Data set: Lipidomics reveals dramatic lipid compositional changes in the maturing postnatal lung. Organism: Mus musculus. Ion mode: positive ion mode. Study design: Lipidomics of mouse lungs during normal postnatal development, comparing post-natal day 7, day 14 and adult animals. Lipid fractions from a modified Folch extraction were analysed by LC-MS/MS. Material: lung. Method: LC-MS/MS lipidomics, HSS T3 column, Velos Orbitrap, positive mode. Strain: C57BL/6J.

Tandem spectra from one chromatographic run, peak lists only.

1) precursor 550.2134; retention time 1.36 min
peak_list = [(95.021, 4), (140.123, 4), (149.044, 45), (167.055, 12), (167.932, 5), (209.015, 6), (221.083, 100), (225.041, 66), (236.196, 4), (239.093, 75), (243.021, 5), (273.315, 4), (281.048, 29), (295.101, 28), (299.059, 41), (355.068, 8), (357.848, 4), (369.118, 16), (375.138, 4), (375.170, 4), (445.723, 5)]

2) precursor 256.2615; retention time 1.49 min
peak_list = [(121.115, 2), (127.097, 5), (158.093, 5), (177.041, 3), (183.117, 15), (196.120, 15), (196.986, 13), (200.187, 3), (211.113, 12), (211.908, 5), (214.007, 10), (214.929, 19), (220.279, 25), (221.174, 8), (228.126, 11), (229.063, 8), (238.150, 100), (239.114, 42), (240.019, 3)]

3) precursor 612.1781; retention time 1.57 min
peak_list = [(221.064, 3), (269.038, 3), (281.058, 7), (355.096, 56), (356.026, 35), (357.024, 100), (357.750, 6), (371.180, 4), (373.141, 4), (551.602, 3), (553.617, 2), (568.933, 2), (579.220, 8), (580.256, 2), (593.132, 2), (594.026, 6), (595.134, 9)]

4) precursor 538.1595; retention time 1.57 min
peak_list = [(135.056, 4), (149.044, 65), (150.042, 6), (151.040, 19), (156.944, 3), (167.054, 22), (168.053, 4), (169.051, 7), (210.772, 3), (221.083, 9), (223.063, 6), (239.092, 6), (281.049, 43), (282.049, 20), (283.046, 49), (299.059, 74), (300.060, 40), (301.057, 100), (328.960, 5), (343.013, 9), (344.973, 13), (345.972, 5), (346.971, 28), (359.029, 8), (361.024, 19), (381.355, 3), (415.035, 7), (416.036, 7), (417.031, 63), (453.357, 3), (487.873, 3)]

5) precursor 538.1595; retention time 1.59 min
peak_list = [(281.124, 7), (281.969, 4), (282.978, 11), (505.080, 34), (520.287, 6), (521.134, 100), (522.085, 4)]

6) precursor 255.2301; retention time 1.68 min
peak_list = [(71.097, 3), (83.100, 10), (97.029, 5), (111.123, 3), (123.092, 9), (129.137, 3), (155.200, 6), (157.153, 5), (170.125, 3), (171.181, 2), (176.926, 5), (185.160, 6), (195.146, 9), (198.222, 2), (209.181, 7), (210.083, 4), (211.068, 4), (213.070, 6), (214.011, 6), (214.981, 2), (219.180, 24), (227.168, 3), (237.184, 100), (237.881, 11)]

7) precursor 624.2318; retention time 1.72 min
peak_list = [(99.974, 5), (104.096, 5), (128.825, 4), (149.044, 54), (155.027, 5), (167.055, 12), (221.082, 92), (225.041, 100), (239.093, 59), (244.902, 5), (250.808, 5), (281.050, 20), (295.100, 36), (299.060, 42), (330.218, 7), (369.120, 17), (390.943, 6), (449.762, 5), (469.147, 5), (548.361, 5), (568.561, 5)]

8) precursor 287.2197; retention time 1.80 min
peak_list = [(128.908, 17), (168.990, 3), (175.214, 6), (177.098, 99), (178.200, 11), (183.109, 12), (188.167, 11), (196.207, 7), (203.228, 15), (226.994, 67), (228.039, 17), (229.175, 33), (230.144, 30), (231.177, 9), (233.183, 3), (242.278, 23), (242.917, 11), (244.237, 24), (245.029, 21), (256.161, 23), (259.250, 9), (269.089, 100), (270.261, 47)]

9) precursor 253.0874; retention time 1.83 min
peak_list = [(100.113, 4), (125.101, 6), (127.097, 4), (137.030, 3), (139.046, 4), (143.112, 7), (151.068, 5), (158.878, 3), (174.942, 3), (179.044, 2), (180.103, 3), (183.043, 6), (195.073, 6), (196.164, 40), (211.045, 13), (217.094, 23), (221.023, 3), (225.230, 3), (235.116, 100), (236.287, 17)]

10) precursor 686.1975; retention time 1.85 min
peak_list = [(266.961, 3), (281.090, 8), (337.128, 2), (341.079, 7), (342.021, 6), (342.971, 14), (355.021, 14), (356.131, 8), (357.143, 11), (362.044, 3), (371.014, 4), (429.089, 32), (430.083, 26), (430.992, 100), (431.942, 8), (445.164, 4), (447.158, 2), (579.114, 3), (621.324, 6), (625.214, 3), (642.835, 6), (653.224, 6), (667.943, 9), (668.787, 14), (672.909, 3)]

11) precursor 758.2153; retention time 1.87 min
peak_list = [(184.094, 30), (221.019, 10), (249.011, 8), (280.937, 100), (298.924, 4), (324.912, 2), (340.920, 16), (355.094, 14), (414.947, 11), (429.086, 40), (430.097, 4), (445.724, 3), (488.559, 4), (503.116, 87), (573.588, 8), (575.772, 2), (617.554, 3), (658.484, 9), (673.793, 3), (688.397, 5), (698.426, 7), (699.376, 5), (714.635, 10), (723.436, 17), (736.421, 6), (739.827, 5), (740.569, 9), (741.318, 11), (741.932, 4)]

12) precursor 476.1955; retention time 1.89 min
peak_list = [(143.068, 5), (169.205, 4), (173.183, 3), (209.180, 2), (295.119, 2), (297.127, 2), (299.165, 4), (313.183, 3), (328.997, 3), (351.121, 4), (354.896, 4), (369.125, 35), (382.949, 3), (385.970, 3), (390.917, 3), (395.437, 4), (399.401, 2), (412.164, 3), (413.238, 10), (414.485, 4), (415.995, 11), (416.762, 10), (431.166, 3), (431.891, 10), (432.806, 3), (433.659, 2), (434.812, 2), (443.163, 14), (451.018, 2), (456.921, 3), (458.073, 29), (459.092, 100), (460.355, 5)]

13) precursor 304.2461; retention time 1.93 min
peak_list = [(97.092, 4), (113.063, 20), (133.071, 5), (157.057, 10), (168.977, 3), (193.136, 6), (222.193, 14), (230.057, 12), (233.002, 7), (235.094, 4), (237.806, 10), (241.182, 25), (244.065, 13), (246.111, 20), (256.060, 14), (259.168, 17), (260.014, 3), (260.886, 9), (261.959, 7), (264.113, 19), (283.838, 20), (286.143, 68), (287.143, 100), (304.245, 7)]

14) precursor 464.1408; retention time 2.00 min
peak_list = [(99.008, 2), (123.116, 3), (179.205, 4), (251.141, 7), (357.063, 3), (380.440, 2), (383.282, 2), (401.126, 10), (402.758, 2), (403.988, 9), (407.302, 2), (419.446, 45), (422.798, 3), (428.185, 8), (431.122, 3), (433.952, 8), (444.511, 3), (445.874, 20), (447.081, 100), (447.795, 3)]

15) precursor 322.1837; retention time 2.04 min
peak_list = [(95.079, 3), (205.957, 8), (214.963, 8), (218.983, 13), (223.942, 3), (248.012, 6), (250.242, 8), (252.095, 4), (259.920, 2), (261.803, 21), (263.249, 3), (274.013, 7), (277.101, 100), (277.837, 36), (278.916, 7), (280.155, 3), (285.815, 6), (287.164, 7), (293.188, 8), (304.099, 65), (305.036, 19)]

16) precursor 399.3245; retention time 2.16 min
peak_list = [(111.078, 5), (120.967, 3), (125.093, 3), (127.049, 5), (129.095, 11), (135.010, 3), (147.107, 2), (173.068, 4), (177.212, 4), (187.031, 3), (191.143, 2), (199.017, 8), (215.229, 3), (229.120, 2), (241.179, 6), (245.130, 4), (255.094, 84), (259.122, 2), (269.315, 4), (273.166, 31), (297.291, 2), (299.071, 56), (300.072, 2), (308.110, 3), (317.069, 6), (335.053, 4), (338.969, 7), (339.951, 10), (340.968, 4), (341.753, 3), (353.334, 4), (354.835, 3), (357.124, 4), (358.811, 4), (381.347, 100)]

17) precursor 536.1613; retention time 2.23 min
peak_list = [(149.044, 46), (167.054, 18), (221.083, 10), (223.062, 8), (225.042, 3), (239.093, 6), (281.049, 52), (299.060, 100), (326.964, 3), (341.015, 6), (344.974, 21), (355.068, 2), (359.026, 16), (415.034, 36), (503.102, 2)]

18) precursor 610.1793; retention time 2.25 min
peak_list = [(149.044, 16), (167.054, 4), (221.083, 26), (225.042, 3), (239.093, 18), (281.049, 11), (285.008, 34), (299.059, 23), (344.974, 5), (355.067, 100), (400.982, 9), (415.034, 8), (418.992, 8)]

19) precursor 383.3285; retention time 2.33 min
peak_list = [(93.101, 6), (111.131, 8), (145.089, 3), (151.076, 5), (157.136, 8), (163.172, 18), (173.169, 5), (175.091, 10), (185.134, 3), (187.188, 7), (191.095, 3), (217.184, 5), (218.980, 5), (225.263, 5), (239.280, 4), (243.149, 6), (247.153, 78), (253.150, 4), (255.260, 4), (257.250, 9), (259.205, 3), (263.105, 5), (271.048, 7), (284.934, 12), (287.306, 6), (294.808, 5), (309.986, 3), (311.231, 8), (322.945, 6), (325.256, 13), (338.203, 6), (338.925, 8), (352.107, 5), (355.340, 4), (365.272, 100), (366.328, 11)]

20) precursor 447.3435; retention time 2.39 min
peak_list = [(85.096, 12), (99.137, 18), (141.050, 83), (149.013, 16), (165.182, 2), (289.088, 99), (293.165, 2), (307.145, 30), (343.116, 5), (357.915, 3), (365.178, 3), (366.188, 3), (368.798, 4), (389.116, 2), (390.120, 4), (402.241, 11), (403.288, 3), (407.112, 16), (412.287, 2), (424.750, 2), (429.469, 5), (430.478, 20), (431.098, 100), (432.042, 2)]

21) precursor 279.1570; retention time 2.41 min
peak_list = [(85.110, 3), (93.060, 6), (109.062, 10), (121.143, 3), (124.101, 3), (127.055, 5), (141.080, 4), (148.998, 25), (163.011, 4), (167.101, 7), (168.861, 3), (177.154, 2), (196.206, 3), (205.086, 100), (207.120, 19), (209.224, 2), (219.173, 3), (220.125, 5), (221.212, 20), (222.039, 5), (236.267, 17), (243.112, 7), (244.189, 5), (247.121, 3), (251.129, 6), (261.101, 51), (261.884, 6)]

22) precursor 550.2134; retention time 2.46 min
peak_list = [(149.044, 38), (167.054, 14), (207.880, 4), (221.082, 100), (225.041, 56), (225.941, 4), (238.930, 4), (239.093, 55), (262.725, 4), (275.059, 4), (281.051, 16), (295.101, 18), (299.060, 28), (308.206, 4), (326.371, 3), (355.066, 10), (360.179, 4), (369.118, 14), (374.126, 4), (387.902, 5), (414.808, 4)]

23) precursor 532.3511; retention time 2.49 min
peak_list = [(319.107, 4), (375.170, 100), (431.232, 78), (487.294, 27), (532.352, 5)]

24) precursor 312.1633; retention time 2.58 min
peak_list = [(117.992, 4), (121.154, 5), (147.151, 2), (163.105, 2), (165.082, 4), (171.051, 3), (173.038, 3), (180.049, 3), (182.977, 2), (191.057, 7), (207.126, 8), (221.044, 8), (230.096, 3), (239.249, 3), (249.019, 44), (252.058, 3), (253.045, 3), (255.046, 4), (267.027, 100), (267.931, 6), (271.090, 3), (276.925, 5), (279.268, 3), (284.243, 5), (294.096, 24), (295.130, 19)]

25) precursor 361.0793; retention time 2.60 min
peak_list = [(105.014, 6), (108.976, 3), (117.060, 12), (119.071, 6), (121.079, 8), (123.092, 4), (129.047, 11), (131.124, 15), (133.031, 9), (135.118, 6), (147.104, 7), (157.075, 17), (159.145, 5), (161.121, 6), (171.016, 15), (173.110, 11), (185.062, 9), (187.187, 8), (189.073, 10), (191.103, 6), (197.124, 6), (201.081, 14), (203.105, 53), (204.042, 25), (213.171, 5), (241.083, 9), (269.161, 100), (271.175, 6), (287.237, 15), (297.234, 9), (316.055, 20), (317.159, 6), (329.131, 38), (333.268, 8), (343.222, 38), (344.235, 12)]

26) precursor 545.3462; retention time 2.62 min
peak_list = [(301.198, 6), (314.180, 7), (315.062, 6), (322.108, 6), (332.042, 6), (348.288, 5), (356.352, 8), (373.172, 8), (387.727, 9), (388.378, 8), (396.377, 6), (408.184, 12), (415.133, 7), (418.223, 5), (420.381, 13), (433.279, 13), (439.305, 7), (453.205, 12), (464.230, 11), (482.234, 42), (483.084, 6), (484.409, 6), (486.177, 5), (490.703, 7), (492.151, 10), (500.234, 85), (501.289, 17), (509.437, 6), (510.246, 13), (513.249, 20), (515.119, 5), (517.249, 5), (527.264, 100), (528.170, 35), (529.020, 7), (534.285, 6)]

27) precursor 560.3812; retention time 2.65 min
peak_list = [(256.114, 4), (268.249, 6), (293.106, 9), (296.226, 5), (312.346, 5), (314.203, 5), (343.197, 4), (358.255, 5), (369.358, 4), (385.295, 5), (386.294, 5), (387.473, 10), (388.273, 51), (402.147, 10), (403.243, 100), (417.170, 8), (429.396, 5), (431.207, 5), (435.416, 16), (441.213, 4), (448.973, 5), (455.391, 10), (461.429, 4), (467.243, 10), (479.173, 16), (486.286, 9), (487.374, 35), (497.233, 39), (502.398, 11), (513.723, 4), (515.328, 71), (516.296, 11), (525.114, 5), (529.081, 7), (542.337, 35), (543.347, 34)]

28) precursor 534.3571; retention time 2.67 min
peak_list = [(103.038, 4), (133.085, 3), (375.169, 10), (376.173, 46), (377.175, 61), (431.237, 3), (432.235, 43), (433.238, 100), (488.297, 11), (489.300, 70), (534.357, 26)]

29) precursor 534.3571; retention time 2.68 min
peak_list = [(432.233, 8), (433.250, 21), (471.258, 2), (488.353, 19), (489.277, 100), (489.899, 4), (516.282, 2), (517.289, 15)]

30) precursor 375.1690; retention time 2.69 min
peak_list = [(263.045, 48), (319.107, 100), (375.170, 49)]

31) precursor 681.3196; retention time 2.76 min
peak_list = [(184.041, 2), (194.912, 100), (341.295, 2), (496.429, 4), (635.620, 2), (636.430, 7), (649.173, 11), (662.661, 2), (663.402, 11), (664.327, 5)]

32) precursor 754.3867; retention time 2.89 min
peak_list = [(184.105, 15), (268.126, 54), (391.352, 12), (394.408, 8), (425.348, 9), (439.318, 10), (453.376, 9), (455.286, 8), (467.463, 13), (481.394, 40), (491.368, 8), (509.796, 8), (523.549, 8), (525.412, 7), (537.067, 10), (537.673, 10), (565.557, 18), (569.433, 12), (579.604, 10), (605.724, 9), (613.558, 40), (626.330, 7), (629.392, 8), (631.379, 8), (656.532, 9), (667.500, 7), (691.314, 18), (694.347, 9), (695.621, 11), (701.624, 8), (709.479, 18), (718.318, 18), (719.437, 20), (733.474, 9), (736.448, 93), (737.449, 100)]

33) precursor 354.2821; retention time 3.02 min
peak_list = [(103.047, 100), (175.056, 69), (336.213, 8), (337.210, 34)]

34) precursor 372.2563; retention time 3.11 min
peak_list = [(129.091, 3), (133.054, 6), (140.096, 2), (147.096, 3), (170.036, 3), (187.002, 3), (209.083, 4), (226.114, 3), (242.256, 2), (245.305, 2), (259.271, 8), (260.165, 9), (283.272, 4), (290.052, 10), (291.041, 13), (309.211, 4), (311.924, 3), (312.776, 2), (327.159, 100), (329.295, 3), (354.310, 6), (355.314, 18), (356.131, 16), (356.910, 3), (363.815, 2)]

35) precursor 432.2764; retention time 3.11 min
peak_list = [(104.992, 68), (186.994, 100), (268.997, 13)]

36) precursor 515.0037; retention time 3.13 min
peak_list = [(104.992, 37), (186.994, 100), (268.996, 47)]

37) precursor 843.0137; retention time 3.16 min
peak_list = [(515.043, 27), (597.065, 7), (677.981, 9), (678.998, 100), (679.817, 3), (761.012, 36)]

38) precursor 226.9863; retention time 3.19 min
peak_list = [(63.045, 10), (95.056, 4), (144.882, 100), (167.843, 2), (181.113, 4), (191.111, 11), (209.122, 26)]

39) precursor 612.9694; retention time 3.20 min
peak_list = [(294.271, 2), (325.067, 3), (350.941, 3), (355.127, 9), (356.063, 14), (357.139, 17), (358.054, 18), (373.119, 3), (431.924, 3), (432.990, 4), (448.956, 46), (512.956, 4), (514.890, 42), (516.226, 3), (527.102, 3), (530.157, 4), (530.913, 100), (553.313, 6), (554.997, 11), (568.954, 43), (580.228, 4), (581.002, 5), (583.784, 3), (594.971, 3), (598.860, 2)]

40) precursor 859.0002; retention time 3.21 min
peak_list = [(358.149, 21), (483.204, 9), (531.084, 9), (580.134, 10), (598.152, 11), (651.642, 5), (653.334, 17), (670.377, 6), (694.971, 38), (738.560, 6), (750.298, 15), (756.844, 19), (758.979, 23), (759.711, 28), (760.885, 100), (762.122, 28), (766.384, 18), (769.566, 20), (776.934, 38), (799.426, 14), (814.974, 62), (816.733, 6), (829.158, 16), (837.331, 20), (840.295, 10), (841.176, 22), (844.982, 10)]
